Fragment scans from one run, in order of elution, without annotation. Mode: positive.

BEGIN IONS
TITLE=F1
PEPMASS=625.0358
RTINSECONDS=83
622.0287 999
623.0311 186
540.0063 117
477.9892 47
558.0177 39
END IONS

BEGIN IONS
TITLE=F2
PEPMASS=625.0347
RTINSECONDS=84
622.0289 999
623.0320 189
540.0062 119
477.9897 47
558.0164 39
END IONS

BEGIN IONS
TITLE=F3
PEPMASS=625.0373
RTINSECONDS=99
622.0289 999
623.0321 191
540.0060 117
477.9906 47
558.0155 41
END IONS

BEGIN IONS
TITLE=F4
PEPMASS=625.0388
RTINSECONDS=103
622.0289 999
623.0320 194
540.0065 123
477.9897 46
558.0162 41
END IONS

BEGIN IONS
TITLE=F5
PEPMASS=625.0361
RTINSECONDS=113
622.0290 999
623.0314 189
540.0065 129
477.9891 50
558.0178 41
END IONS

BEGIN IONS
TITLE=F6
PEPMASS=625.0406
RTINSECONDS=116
622.0286 999
623.0314 192
540.0063 127
477.9894 48
558.0175 41
END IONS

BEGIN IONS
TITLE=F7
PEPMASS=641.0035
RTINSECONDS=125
602.0255 999
288.4887 505
622.0237 448
END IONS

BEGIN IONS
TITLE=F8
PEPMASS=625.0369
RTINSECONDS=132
622.0290 999
623.0321 194
540.0064 110
477.9900 44
558.0161 38
END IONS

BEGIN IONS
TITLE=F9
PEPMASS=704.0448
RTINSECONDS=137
644.0089 999
602.0263 171
645.0261 115
685.9724 72
622.0294 43
582.0281 42
END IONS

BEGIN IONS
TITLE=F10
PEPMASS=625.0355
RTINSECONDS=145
622.0288 999
623.0322 189
540.0065 121
477.9895 43
558.0164 38
END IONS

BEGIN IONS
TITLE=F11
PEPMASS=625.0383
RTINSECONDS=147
622.0287 999
623.0317 199
540.0060 115
477.9894 43
558.0170 40
END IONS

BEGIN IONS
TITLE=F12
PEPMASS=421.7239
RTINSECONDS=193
290.1625 999
251.1506 905
110.0712 768
223.1544 631
308.1719 485
178.1337 319
252.1531 274
291.1621 144
309.1774 132
393.2629 123
136.0775 106
224.1588 101
138.0641 99
111.0719 75
END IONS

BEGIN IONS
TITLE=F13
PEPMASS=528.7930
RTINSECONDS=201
364.2136 999
528.7912 862
187.1441 618
364.7144 473
345.2216 210
366.1786 156
175.1196 146
365.2125 143
355.6992 130
215.1384 120
330.1699 112
484.2960 109
232.1402 104
251.1663 104
END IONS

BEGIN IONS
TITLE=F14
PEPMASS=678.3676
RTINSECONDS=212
173.1287 999
642.3591 409
201.1237 264
258.1447 235
327.1653 121
174.1317 113
101.0701 99
329.1814 81
643.3635 75
625.3209 73
622.0217 73
240.1298 70
185.1277 69
458.2617 67
END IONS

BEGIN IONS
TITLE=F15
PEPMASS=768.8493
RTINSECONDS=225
645.3316 999
187.0719 478
445.2534 420
758.4190 346
274.1034 333
574.2902 280
159.0751 253
256.0931 227
646.3409 197
768.8508 190
302.1009 182
175.1183 181
244.0924 180
759.4258 173
END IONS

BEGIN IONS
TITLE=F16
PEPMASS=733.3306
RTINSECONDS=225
645.3312 999
242.0778 671
445.2500 669
574.2905 542
646.3364 379
185.0550 370
187.0717 343
203.0655 242
389.1272 226
359.1214 220
175.1177 215
644.0080 210
260.0878 200
708.2554 189
END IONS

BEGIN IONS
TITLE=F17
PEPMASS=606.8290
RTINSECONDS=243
173.1275 999
86.0972 200
101.0713 158
201.1254 105
240.1338 95
175.1188 90
128.1082 81
129.0717 80
186.0897 71
159.0909 67
258.1415 65
229.1311 59
99.0581 54
386.2034 53
END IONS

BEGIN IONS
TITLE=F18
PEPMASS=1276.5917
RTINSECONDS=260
344.1840 999
1276.5917 372
1169.5259 348
471.1855 344
215.1397 315
1048.4615 284
1048.9647 246
1170.5240 242
1047.9685 171
1049.4613 154
457.2653 143
345.1853 133
1049.9625 115
187.1435 104
END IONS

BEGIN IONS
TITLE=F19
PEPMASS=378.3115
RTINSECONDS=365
376.2593 999
302.1860 238
292.2019 213
209.1279 182
293.1896 126
275.1756 102
303.1895 65
218.1292 51
208.1446 41
125.0709 32
END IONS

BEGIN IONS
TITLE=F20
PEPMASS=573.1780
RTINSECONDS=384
119.0859 999
377.0543 557
495.1353 456
455.1045 316
91.0551 208
573.1758 121
337.0309 86
417.0828 74
496.1481 59
378.0616 57
120.0886 53
497.1410 53
END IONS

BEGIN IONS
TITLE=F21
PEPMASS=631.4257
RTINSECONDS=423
335.1900 999
353.2002 917
317.1801 411
336.1928 204
354.2039 173
318.1838 82
371.2100 37
END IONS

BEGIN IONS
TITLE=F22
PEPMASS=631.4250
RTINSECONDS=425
335.1898 999
353.2017 712
317.1789 516
336.1930 239
354.2027 165
318.1826 104
595.4009 32
END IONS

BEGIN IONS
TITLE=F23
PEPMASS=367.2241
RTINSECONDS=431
132.0772 999
90.0538 174
367.2214 81
84.9596 67
END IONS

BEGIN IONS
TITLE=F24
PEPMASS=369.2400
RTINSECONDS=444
324.3229 999
131.0853 748
119.0842 677
134.0997 620
198.1312 525
169.0997 445
121.1053 388
367.2156 369
END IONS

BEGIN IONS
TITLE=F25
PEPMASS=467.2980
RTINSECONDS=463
294.3157 999
312.3278 267
295.3193 209
392.2916 94
155.0110 89
467.2988 83
313.3296 63
448.3209 51
98.9843 37
296.3238 30
END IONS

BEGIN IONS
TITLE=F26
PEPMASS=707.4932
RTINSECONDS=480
707.4900 999
644.0166 23
411.2663 22
END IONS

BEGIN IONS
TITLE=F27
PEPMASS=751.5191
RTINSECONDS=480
751.5146 999
437.1992 47
END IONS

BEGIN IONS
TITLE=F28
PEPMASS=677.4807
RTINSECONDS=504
677.4817 999
353.2665 885
351.2319 272
350.2572 245
367.1930 218
350.7578 196
231.1386 93
313.2018 80
368.1979 73
352.2319 60
313.2708 54
369.2305 53
349.2226 48
END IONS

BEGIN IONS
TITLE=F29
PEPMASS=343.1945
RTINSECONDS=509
343.1945 999
110.9764 51
287.2378 36
165.0210 35
193.0536 34
169.0140 31
71.9527 31
229.0774 30
105.0037 26
167.0372 25
157.1018 24
121.1017 24
161.0276 24
153.0210 22
END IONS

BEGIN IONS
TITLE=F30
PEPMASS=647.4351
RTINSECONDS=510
343.1942 999
361.2038 421
344.1971 271
362.2074 94
345.2342 43
345.2027 36
349.2097 34
END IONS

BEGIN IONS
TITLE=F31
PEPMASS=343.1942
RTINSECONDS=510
343.1932 999
183.0312 75
110.9733 70
205.0546 59
209.0797 57
128.9843 54
END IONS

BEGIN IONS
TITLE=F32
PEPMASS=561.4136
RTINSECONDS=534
561.4132 999
559.1307 862
559.3999 136
339.2484 120
283.1861 92
337.2363 65
281.1726 61
543.4039 37
558.3759 26
END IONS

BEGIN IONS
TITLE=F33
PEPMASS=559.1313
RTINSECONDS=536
559.1288 999
281.1739 95
557.3727 65
339.2497 52
223.0613 49
301.0630 49
287.0081 48
357.0666 48
283.1873 42
356.0663 33
299.0629 32
224.0690 28
225.0466 28
80.9472 27
END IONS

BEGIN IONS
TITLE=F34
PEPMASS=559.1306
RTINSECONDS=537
559.1307 999
557.3798 469
339.2516 225
281.1711 169
181.0826 140
337.2323 116
223.0619 109
225.0491 93
357.0655 86
105.0677 85
283.0463 70
361.2297 70
279.1574 66
131.0897 64
END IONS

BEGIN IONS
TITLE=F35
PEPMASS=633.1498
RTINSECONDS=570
633.1497 999
357.0699 79
223.0630 73
355.0716 48
299.0616 46
358.0703 44
356.0726 40
287.0035 38
285.0107 38
225.0612 30
283.0480 27
300.0674 26
268.9955 24
301.0650 24
END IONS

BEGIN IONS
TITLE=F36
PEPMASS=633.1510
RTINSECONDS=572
633.1500 999
357.0679 101
355.0726 65
299.0581 57
371.0979 55
300.0612 49
287.0086 48
631.4830 42
285.0089 39
301.0629 36
286.0120 34
335.2149 32
356.0763 31
573.4479 29
END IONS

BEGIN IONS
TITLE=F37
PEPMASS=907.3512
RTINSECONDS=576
907.3518 999
886.3774 12
887.3667 10
808.3364 8
515.1974 6
739.3917 5
485.1742 5
END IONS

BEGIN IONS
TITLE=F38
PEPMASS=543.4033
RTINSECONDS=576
543.4010 999
265.1768 107
261.1394 102
401.2637 99
329.2424 63
109.0991 53
494.0013 36
END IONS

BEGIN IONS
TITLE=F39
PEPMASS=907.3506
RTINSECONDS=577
907.3507 999
887.3786 10
768.3077 7
740.3872 6
515.2029 6
886.3753 5
END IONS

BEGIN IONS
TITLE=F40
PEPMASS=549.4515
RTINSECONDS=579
547.4330 999
131.0879 544
184.8886 498
547.3796 490
128.1062 474
121.1010 466
231.1760 439
149.0970 408
119.0855 403
187.1453 364
135.1160 345
515.4357 337
533.4620 337
149.1328 333
END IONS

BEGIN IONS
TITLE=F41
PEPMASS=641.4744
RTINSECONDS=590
361.2311 999
641.4743 563
362.2364 226
639.4529 135
325.2149 126
184.8899 98
359.2162 87
284.8178 70
END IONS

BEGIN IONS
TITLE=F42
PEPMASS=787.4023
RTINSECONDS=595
619.4935 999
620.4911 373
339.2493 231
284.8139 155
621.5004 100
621.4445 96
337.2308 82
617.4811 70
620.4395 40
617.4427 39
END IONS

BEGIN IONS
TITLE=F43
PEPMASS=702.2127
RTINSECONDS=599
355.0699 999
299.0633 449
223.0636 410
356.0706 408
359.0301 364
371.1010 286
357.0688 260
429.0863 226
285.0102 207
297.0822 173
281.0517 172
225.0449 147
341.0157 135
360.0298 129
END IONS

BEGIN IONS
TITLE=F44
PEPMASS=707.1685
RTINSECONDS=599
707.1674 999
357.0679 100
355.0691 98
356.0723 62
285.0091 50
361.0250 47
299.0632 41
431.0883 40
358.0678 33
300.0628 33
224.0677 32
373.0979 30
360.0284 30
223.0628 28
END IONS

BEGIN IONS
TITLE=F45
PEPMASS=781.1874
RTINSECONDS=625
781.1873 999
357.0679 176
355.0668 133
299.0627 81
223.0632 76
356.0720 74
359.0308 59
300.0638 57
431.0839 55
371.1028 54
281.0494 51
373.1001 47
285.0081 39
224.0653 38
END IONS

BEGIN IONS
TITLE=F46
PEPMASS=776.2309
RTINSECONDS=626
355.0706 999
299.0618 482
359.0284 438
356.0704 417
223.0621 321
371.1017 284
285.0082 233
429.0897 216
357.0685 209
300.0605 183
281.0519 183
372.1022 172
341.0179 150
297.0828 128
END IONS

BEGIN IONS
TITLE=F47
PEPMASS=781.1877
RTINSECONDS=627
781.1861 999
355.0670 150
357.0700 125
356.0714 105
285.0107 69
361.0273 57
223.0643 54
360.0273 54
301.0565 53
299.0618 52
359.0242 51
371.0982 42
373.1010 42
358.0683 40
END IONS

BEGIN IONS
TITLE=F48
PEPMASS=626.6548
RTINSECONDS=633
623.0319 999
624.0333 899
542.0065 105
541.0107 94
478.9965 86
190.9005 78
477.9991 62
479.9958 61
559.0327 59
343.2189 52
540.0098 52
625.0381 50
456.9901 40
416.9675 39
END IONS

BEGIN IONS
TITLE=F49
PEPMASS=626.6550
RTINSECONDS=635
623.0323 999
624.0338 942
541.0081 171
625.0439 108
542.0188 107
190.9021 70
355.0715 69
478.9908 60
622.0342 52
479.9984 47
299.0554 47
456.9882 47
415.9774 44
560.0265 44
END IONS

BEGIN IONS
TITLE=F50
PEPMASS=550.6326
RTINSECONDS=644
550.6284 999
142.9372 311
255.1267 59
118.0862 56
END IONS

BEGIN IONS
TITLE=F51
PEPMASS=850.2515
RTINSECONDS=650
355.0713 999
371.0999 470
356.0692 383
359.0302 248
429.0882 232
357.0658 220
299.0648 184
360.0298 181
223.0628 177
285.0110 160
225.0462 148
281.0518 138
445.1218 125
431.0885 120
END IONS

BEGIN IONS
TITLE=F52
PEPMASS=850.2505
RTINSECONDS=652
355.0704 999
371.1021 399
356.0698 380
359.0292 337
299.0621 300
429.0881 239
223.0639 206
357.0676 180
372.1008 162
285.0108 147
281.0521 115
445.1205 108
341.0188 108
373.0914 105
END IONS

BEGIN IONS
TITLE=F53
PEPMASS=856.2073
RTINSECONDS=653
856.2075 999
357.0687 531
355.0693 362
356.0702 347
373.0983 207
359.0296 205
358.0675 166
361.0248 156
299.0631 139
223.0618 121
301.0627 115
431.0889 101
371.0998 101
432.0848 96
END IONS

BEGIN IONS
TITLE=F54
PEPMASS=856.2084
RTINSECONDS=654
856.2070 999
357.0670 504
355.0709 344
356.0714 341
373.0997 192
299.0623 170
300.0637 150
301.0622 148
361.0275 131
359.0663 124
358.0690 121
372.1023 121
281.0510 110
430.0880 109
END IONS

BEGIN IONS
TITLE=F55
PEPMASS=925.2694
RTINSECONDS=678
355.0702 999
371.1011 411
429.0885 391
359.0277 338
356.0712 313
299.0621 301
357.0680 223
223.0647 185
430.0898 183
281.0511 159
372.1008 153
445.1209 134
360.0287 121
285.0089 118
END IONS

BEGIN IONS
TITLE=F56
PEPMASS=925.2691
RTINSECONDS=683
355.0706 999
371.1006 509
359.0297 494
299.0602 373
429.0885 349
356.0708 271
357.0653 178
430.0907 161
281.0515 153
223.0646 152
372.1023 146
360.0345 141
445.1173 131
149.0470 119
END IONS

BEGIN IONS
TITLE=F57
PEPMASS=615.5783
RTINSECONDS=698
615.5790 999
613.5499 248
123.0404 97
107.9673 55
END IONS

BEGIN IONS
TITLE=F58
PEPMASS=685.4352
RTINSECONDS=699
685.4344 999
END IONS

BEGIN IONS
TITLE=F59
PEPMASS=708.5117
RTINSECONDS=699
551.3273 999
607.3911 914
495.2667 818
663.4548 817
552.3313 392
608.3922 354
664.4576 271
496.2703 174
665.4603 149
439.2012 144
553.3447 86
609.3838 75
497.2682 74
198.8609 67
END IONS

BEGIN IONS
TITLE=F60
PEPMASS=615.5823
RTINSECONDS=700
615.5814 999
613.5595 194
613.3439 85
191.0333 84
267.1243 72
162.0522 67
132.9831 64
115.9591 55
END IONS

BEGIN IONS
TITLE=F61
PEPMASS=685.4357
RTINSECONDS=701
685.4354 999
END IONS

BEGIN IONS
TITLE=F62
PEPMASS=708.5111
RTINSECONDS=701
607.3922 999
551.3265 903
495.2658 801
663.4554 782
664.4582 439
552.3313 407
608.3947 397
496.2702 209
439.2074 186
609.3983 93
665.4539 93
553.3346 63
161.0190 31
END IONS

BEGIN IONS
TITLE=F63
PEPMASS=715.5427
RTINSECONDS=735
647.5565 999
648.5593 190
216.9202 105
226.9524 93
158.9628 81
176.0650 70
649.5652 65
132.9877 62
713.3663 59
90.9787 52
713.4597 47
205.0451 42
END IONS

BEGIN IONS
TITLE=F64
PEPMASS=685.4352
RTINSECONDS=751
685.4324 999
226.9510 253
158.9644 193
216.9209 135
176.0659 73
132.9874 68
135.0045 65
683.6341 57
181.0838 54
311.1406 48
END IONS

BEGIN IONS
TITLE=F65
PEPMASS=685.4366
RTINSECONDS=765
685.4365 999
226.9510 104
216.9240 97
158.9639 60
90.9776 58
426.9567 55
683.6338 48
156.9868 44
135.0085 42
284.9634 42
END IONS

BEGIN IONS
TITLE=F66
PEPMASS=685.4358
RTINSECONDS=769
685.4316 999
158.9631 157
90.9760 129
226.9507 89
205.0491 63
216.9184 58
261.0659 54
64.9762 52
END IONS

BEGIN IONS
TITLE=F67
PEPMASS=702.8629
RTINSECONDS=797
226.9516 999
158.9639 227
362.9258 146
90.9770 73
430.9136 60
294.9377 55
227.9537 41
END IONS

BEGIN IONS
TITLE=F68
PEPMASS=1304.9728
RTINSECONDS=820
701.9638 999
703.9594 436
702.9602 153
711.9617 145
683.9510 122
1304.9592 110
622.0381 106
713.9573 76
704.9625 67
685.9495 62
684.9625 55
703.8821 44
END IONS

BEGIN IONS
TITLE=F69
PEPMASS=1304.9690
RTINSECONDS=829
701.9627 999
703.9574 463
1304.9761 146
702.9617 139
683.9503 123
711.9531 120
685.9411 107
622.0218 99
704.9683 75
713.9678 50
684.9930 36
684.9562 32
END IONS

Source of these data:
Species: Homo sapiens
Acquired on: maXis
Study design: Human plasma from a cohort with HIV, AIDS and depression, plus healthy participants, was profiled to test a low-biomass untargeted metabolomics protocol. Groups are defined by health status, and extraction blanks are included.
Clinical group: depression
Extract: ethanol-water (9:1)
Material: blood plasma
Method: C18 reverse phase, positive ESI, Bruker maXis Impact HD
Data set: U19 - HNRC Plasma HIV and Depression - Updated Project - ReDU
